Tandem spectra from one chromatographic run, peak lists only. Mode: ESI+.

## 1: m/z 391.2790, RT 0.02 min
Mz 149.0213 Int 100,
Mz 368.8842 Int 29,
Mz 279.9527 Int 13,
Mz 363.8969 Int 9,
Mz 167.0314 Int 7,
Mz 320.8502 Int 7,
Mz 378.8807 Int 4

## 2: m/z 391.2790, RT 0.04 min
Mz 279.0883 Int 100,
Mz 148.9471 Int 82,
Mz 113.0701 Int 27,
Mz 261.0708 Int 24,
Mz 166.9643 Int 18,
Mz 71.0644 Int 7,
Mz 350.8232 Int 5,
Mz 363.8252 Int 3

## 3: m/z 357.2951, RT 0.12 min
Mz 316.8533 Int 100,
Mz 333.8874 Int 46,
Mz 267.9636 Int 39,
Mz 326.8487 Int 25,
Mz 278.8097 Int 14,
Mz 115.0374 Int 12,
Mz 343.8825 Int 7,
Mz 288.8057 Int 7,
Mz 279.9530 Int 6,
Mz 227.9219 Int 6,
Mz 298.8419 Int 5,
Mz 331.8715 Int 5,
Mz 330.9140 Int 4,
Mz 317.8569 Int 4,
Mz 177.0416 Int 3,
Mz 269.0780 Int 3

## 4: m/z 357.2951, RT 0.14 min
Mz 245.1017 Int 100,
Mz 114.9664 Int 36,
Mz 227.0100 Int 23,
Mz 132.9608 Int 19,
Mz 340.0564 Int 19,
Mz 339.0374 Int 17,
Mz 112.9961 Int 12,
Mz 315.9306 Int 11,
Mz 311.9569 Int 6,
Mz 87.0432 Int 4,
Mz 297.1997 Int 4,
Mz 330.9271 Int 3,
Mz 269.1207 Int 3

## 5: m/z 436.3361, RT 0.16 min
Mz 409.7810 Int 100,
Mz 98.9829 Int 81,
Mz 210.9468 Int 28,
Mz 419.7775 Int 18,
Mz 212.9435 Int 16,
Mz 320.8493 Int 13,
Mz 318.8519 Int 10,
Mz 408.7839 Int 10,
Mz 138.9904 Int 7,
Mz 426.8191 Int 6,
Mz 371.7369 Int 6,
Mz 348.0266 Int 6,
Mz 149.0202 Int 5,
Mz 369.7394 Int 5,
Mz 322.9107 Int 4,
Mz 208.9478 Int 4,
Mz 140.9895 Int 4,
Mz 324.9075 Int 3,
Mz 381.7303 Int 3

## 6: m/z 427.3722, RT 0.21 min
Mz 111.0425 Int 100,
Mz 129.0528 Int 83,
Mz 101.0583 Int 43,
Mz 136.0598 Int 17,
Mz 269.2066 Int 13,
Mz 372.8793 Int 9,
Mz 164.9194 Int 6,
Mz 164.9234 Int 6,
Mz 372.9195 Int 6,
Mz 147.0633 Int 6,
Mz 348.0657 Int 5,
Mz 318.8540 Int 4,
Mz 286.8347 Int 4,
Mz 302.9204 Int 4,
Mz 128.9509 Int 3,
Mz 184.8874 Int 3,
Mz 400.7924 Int 3

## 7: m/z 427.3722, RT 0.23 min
Mz 269.1048 Int 100,
Mz 287.1422 Int 27,
Mz 128.9780 Int 12,
Mz 408.9375 Int 4,
Mz 111.0462 Int 3

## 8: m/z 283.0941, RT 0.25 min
Mz 278.8095 Int 100,
Mz 189.8782 Int 51,
Mz 227.9221 Int 33,
Mz 259.9666 Int 32,
Mz 171.8678 Int 28,
Mz 187.8799 Int 26,
Mz 153.0251 Int 22,
Mz 169.8698 Int 20,
Mz 151.0269 Int 19,
Mz 199.8735 Int 14,
Mz 260.7990 Int 12,
Mz 95.0842 Int 12,
Mz 237.9172 Int 10,
Mz 197.8755 Int 10,
Mz 229.9198 Int 9,
Mz 109.0995 Int 9,
Mz 135.1147 Int 7,
Mz 255.9517 Int 7,
Mz 241.9562 Int 7,
Mz 121.0994 Int 6,
Mz 97.1001 Int 6,
Mz 169.0373 Int 5,
Mz 123.1152 Int 4,
Mz 138.9907 Int 4,
Mz 171.0348 Int 4,
Mz 149.1309 Int 4,
Mz 107.0845 Int 4

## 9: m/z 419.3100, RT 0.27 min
Mz 369.7392 Int 100,
Mz 409.7813 Int 91,
Mz 396.7859 Int 47,
Mz 379.7348 Int 41,
Mz 373.7356 Int 27,
Mz 318.8516 Int 26,
Mz 320.8492 Int 23,
Mz 149.0210 Int 21,
Mz 365.7448 Int 12,
Mz 406.7816 Int 11,
Mz 367.7407 Int 11,
Mz 371.7376 Int 10,
Mz 372.7409 Int 9,
Mz 140.9891 Int 8,
Mz 392.7569 Int 7,
Mz 138.9905 Int 7,
Mz 383.7307 Int 7,
Mz 328.8466 Int 6,
Mz 391.7710 Int 5,
Mz 276.8117 Int 5,
Mz 330.8442 Int 5,
Mz 381.7354 Int 5,
Mz 395.7890 Int 5,
Mz 351.7310 Int 4,
Mz 120.9804 Int 4,
Mz 410.7832 Int 4,
Mz 368.7467 Int 4,
Mz 117.0684 Int 4,
Mz 375.7364 Int 4,
Mz 389.7298 Int 3,
Mz 382.7333 Int 3

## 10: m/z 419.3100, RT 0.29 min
Mz 275.1052 Int 100,
Mz 127.0682 Int 39,
Mz 293.1633 Int 35,
Mz 391.6791 Int 15,
Mz 378.8738 Int 14,
Mz 377.9058 Int 11,
Mz 401.0486 Int 8,
Mz 401.9515 Int 7,
Mz 149.0025 Int 7,
Mz 376.9743 Int 5,
Mz 402.8502 Int 5,
Mz 355.9527 Int 5,
Mz 375.9681 Int 5,
Mz 273.9678 Int 4,
Mz 373.0541 Int 4,
Mz 296.9742 Int 4,
Mz 358.9061 Int 4,
Mz 410.3185 Int 3

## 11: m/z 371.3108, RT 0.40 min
Mz 111.0425 Int 100,
Mz 101.0583 Int 64,
Mz 129.0528 Int 58,
Mz 348.8982 Int 37,
Mz 278.8101 Int 22,
Mz 276.8103 Int 20,
Mz 195.0335 Int 18,
Mz 285.0065 Int 17,
Mz 138.9910 Int 16,
Mz 316.8556 Int 12,
Mz 116.9663 Int 12,
Mz 147.0631 Int 11,
Mz 259.9646 Int 10,
Mz 288.8064 Int 8,
Mz 286.8081 Int 8,
Mz 358.8951 Int 8,
Mz 227.9200 Int 7,
Mz 151.0272 Int 7,
Mz 361.9574 Int 7,
Mz 257.9653 Int 7,
Mz 120.9809 Int 7,
Mz 368.1125 Int 5,
Mz 270.9507 Int 5,
Mz 321.1252 Int 5,
Mz 131.1216 Int 5,
Mz 214.2725 Int 5,
Mz 128.9426 Int 5,
Mz 352.4320 Int 5,
Mz 132.8943 Int 4

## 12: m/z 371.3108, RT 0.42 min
Mz 259.0862 Int 100,
Mz 241.0397 Int 35,
Mz 354.9637 Int 27,
Mz 146.9814 Int 24,
Mz 128.9411 Int 23,
Mz 353.3095 Int 3

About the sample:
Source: Homo sapiens
Instrument: LTQ Orbitrap Velos
Study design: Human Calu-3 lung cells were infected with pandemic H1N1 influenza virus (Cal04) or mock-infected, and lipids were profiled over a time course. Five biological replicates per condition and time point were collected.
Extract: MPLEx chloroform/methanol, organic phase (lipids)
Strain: Calu-3
Treatment: mock infection
Material: cultured lung cells, lipid extract
Method: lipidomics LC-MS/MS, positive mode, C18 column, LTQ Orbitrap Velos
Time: 12 h
Dataset: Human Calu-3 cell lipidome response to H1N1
